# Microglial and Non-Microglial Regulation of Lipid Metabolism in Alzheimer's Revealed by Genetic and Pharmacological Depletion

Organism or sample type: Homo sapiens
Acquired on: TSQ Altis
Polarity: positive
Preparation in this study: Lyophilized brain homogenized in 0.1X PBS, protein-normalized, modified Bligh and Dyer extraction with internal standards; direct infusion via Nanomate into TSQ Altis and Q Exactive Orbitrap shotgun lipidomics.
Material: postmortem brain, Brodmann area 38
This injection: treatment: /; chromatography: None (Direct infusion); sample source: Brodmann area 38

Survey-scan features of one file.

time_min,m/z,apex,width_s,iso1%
0.51,436.0,4.5e5,3,-
0.51,533.3,2.9e5,5,-
0.51,248.0,2.2e5,3,-
0.51,534.2,2.1e5,6,-
0.51,556.5,1.7e5,4,26
0.51,593.8,1.6e5,6,-
0.52,351.2,2.2e6,4,24
0.52,209.1,1.6e6,3,18
0.52,273.1,1.1e6,3,9
0.52,317.1,9.5e5,2,27
0.52,272.2,5.3e5,3,-
0.52,467.1,2.9e5,3,21
0.52,448.2,2.4e5,3,-
0.52,516.4,2.1e5,3,-
0.52,492.3,1.3e5,3,-
0.52,447.3,1.2e5,3,-
0.52,543.4,1.2e5,3,-
0.53,366.1,1.8e6,3,-
0.53,301.1,1.8e6,3,21
0.53,243.0,1.3e6,3,22
0.53,242.0,1.1e6,3,-
0.53,363.2,9.6e5,3,-
0.53,429.2,5.8e5,3,-
0.53,588.3,4.8e5,5,-
0.53,259.0,4.0e5,3,20
0.53,581.5,3.7e5,4,32
0.53,582.3,2.9e5,5,-
0.53,490.3,2.9e5,6,-
0.53,258.2,1.6e5,3,-
0.53,336.0,1.6e5,3,-
0.53,465.2,9.8e4,3,43
0.55,304.1,6.2e5,3,-
0.55,536.3,4.3e5,3,36
0.55,572.4,3.4e5,6,-
0.55,449.3,3.4e5,3,-
0.55,409.2,3.2e5,3,-
0.55,500.2,3.2e5,4,33
0.55,253.1,2.9e5,3,-
0.55,453.4,2.8e5,3,-
0.55,450.2,2.7e5,4,-
0.55,499.4,2.4e5,3,-
0.55,571.2,2.2e5,3,-
0.55,572.9,2.2e5,6,-
0.55,282.1,1.9e5,5,-
0.55,454.2,1.8e5,2,-
0.55,218.0,1.8e5,3,-
0.55,588.7,1.7e5,10,-
0.55,386.2,1.7e5,6,-
0.55,420.3,1.2e5,4,-
0.55,254.0,1.2e5,3,-
0.55,455.1,1.1e5,3,18
0.55,469.3,9.8e4,3,-
0.55,574.8,9.3e4,4,-
0.56,284.0,1.9e6,3,-
0.56,367.1,9.3e5,5,8
0.56,285.0,9.3e5,3,-
0.56,227.0,8.0e5,3,-
0.56,226.1,5.8e5,3,-
0.56,421.2,5.7e5,3,22
0.56,487.2,5.5e5,7,17
0.56,312.1,5.5e5,3,-
0.56,269.0,5.1e5,3,15
0.56,545.3,4.4e5,3,50
0.56,313.1,4.1e5,3,8
0.56,333.1,3.8e5,5,10
0.56,590.3,3.8e5,6,-
0.56,437.2,2.9e5,6,25
0.56,441.3,2.7e5,3,-
0.56,220.1,2.4e5,3,-
0.56,589.6,2.3e5,3,-
0.56,544.4,2.0e5,3,-
0.56,440.4,1.9e5,3,-
0.56,558.4,1.7e5,5,-
0.56,557.9,1.6e5,5,-
0.56,518.3,1.5e5,6,-
0.56,517.3,1.3e5,4,-
0.57,279.1,4.7e7,5,18
0.57,233.0,3.1e6,3,-
0.57,379.2,2.0e6,3,40
0.57,232.0,1.4e6,4,-
0.57,237.0,1.1e6,3,7
0.57,494.2,6.7e5,8,8
0.57,231.1,6.5e5,5,-
0.57,508.4,4.2e5,2,3
0.57,493.4,3.5e5,4,-
0.57,585.2,3.5e5,5,40
0.57,584.4,2.9e5,7,-
0.57,325.1,2.5e5,3,-
0.57,528.4,1.9e5,4,-
0.57,511.3,1.8e5,3,-
0.57,324.2,1.5e5,3,-
0.57,554.3,1.3e5,5,-
0.57,462.9,9.9e4,5,-
0.59,291.2,1.2e6,3,25
0.59,211.1,9.4e5,3,15
0.59,407.2,6.5e5,4,33
0.59,293.1,5.3e5,3,-
0.59,457.4,4.6e5,4,-
0.59,332.1,3.6e5,4,-
0.59,522.2,3.5e5,3,-
0.59,343.1,2.7e5,3,-
0.59,342.2,2.1e5,5,-
0.59,571.4,2.0e5,3,-
0.59,506.2,1.8e5,3,-
0.59,481.1,1.8e5,4,-
0.59,459.2,9.6e4,3,-
0.60,204.0,4.9e6,3,-
0.60,239.0,2.1e6,3,6
0.60,205.0,1.6e6,3,-
0.60,206.0,5.0e5,3,-
0.60,363.3,3.6e5,3,-
0.60,406.3,3.5e5,4,-
0.60,398.2,3.4e5,3,-
0.60,319.2,3.4e5,3,-
0.60,397.3,3.0e5,3,-
0.60,399.3,2.4e5,4,-
0.60,504.2,2.3e5,3,-
0.60,538.3,2.0e5,3,50
0.60,486.2,1.9e5,4,-
0.60,590.6,1.8e5,3,-
0.60,559.2,1.6e5,6,-
0.60,591.4,1.5e5,6,62
0.60,461.1,1.3e5,3,-
0.60,521.2,1.1e5,3,-
0.60,560.1,1.0e5,6,-
0.60,503.4,9.4e4,6,-
0.61,365.1,1.2e7,3,22
0.61,229.0,8.7e6,3,12
0.61,337.0,6.3e6,3,14
0.61,335.1,2.6e6,3,19
0.61,227.0,1.7e6,3,-
0.61,552.3,8.1e5,3,21
0.61,228.0,7.6e5,4,-
0.61,578.3,5.6e5,5,-
0.61,436.2,4.6e5,4,-
0.61,226.2,4.1e5,3,-
0.61,551.5,3.8e5,3,-
0.61,471.4,2.9e5,3,-
0.61,216.0,2.7e5,3,-
0.61,437.2,2.6e5,3,-
0.61,435.3,2.5e5,6,-
0.61,561.4,2.4e5,6,-
0.61,424.2,2.3e5,3,-
0.61,523.3,2.0e5,6,-
0.61,472.2,1.8e5,4,38
0.61,524.3,1.5e5,4,52
0.61,577.5,1.1e5,6,-
0.61,580.8,9.5e4,6,-
0.61,450.2,9.5e4,4,-
0.63,321.1,1.3e6,4,-
0.63,271.1,1.3e6,3,-
0.63,441.3,1.1e6,3,31
0.63,273.1,8.6e5,5,-
0.63,564.4,8.3e5,3,42
0.63,563.5,5.9e5,3,-
0.63,272.1,5.3e5,3,-
0.63,320.1,5.2e5,4,-
0.63,443.2,4.5e5,3,-
0.63,369.3,3.5e5,3,36
0.63,542.3,3.4e5,5,44
0.63,445.2,3.3e5,3,-
0.63,447.2,3.0e5,4,-
0.63,444.3,2.6e5,6,-
0.63,448.2,2.5e5,3,48
0.63,388.1,2.3e5,3,-
0.63,446.1,2.2e5,3,-
0.63,387.1,2.1e5,2,-
0.63,295.1,2.0e5,5,-
0.63,488.2,1.7e5,5,29
0.63,541.7,1.1e5,3,-
0.63,294.1,9.1e4,3,-
0.64,209.0,1.4e6,3,11
0.64,505.3,1.0e6,5,-
0.64,599.5,8.2e5,3,-
0.64,507.3,7.4e5,3,-
0.64,508.3,7.2e5,4,47
0.64,598.2,6.3e5,3,-
0.64,311.1,5.6e5,3,-
0.64,244.1,5.4e5,3,-
0.64,598.9,5.0e5,5,-
0.64,208.0,4.8e5,4,-
0.64,597.4,4.6e5,7,-
0.64,511.2,4.6e5,4,47
0.64,510.2,2.9e5,3,-
0.64,392.4,2.2e5,5,-
0.64,513.2,1.4e5,3,-
0.64,394.3,9.2e4,3,-
0.65,201.0,1.0e6,3,11
0.65,341.1,1.0e6,3,32
0.65,439.3,9.7e5,4,-
0.65,477.2,6.3e5,3,-
0.65,234.1,6.2e5,5,-
0.65,532.4,5.6e5,12,28
0.65,343.1,5.3e5,3,-
0.65,235.1,4.7e5,9,16
0.65,579.2,3.8e5,7,43
0.65,200.2,3.7e5,3,-
0.65,340.2,3.2e5,3,-
0.65,377.3,2.9e5,5,32
0.65,434.2,2.4e5,6,-
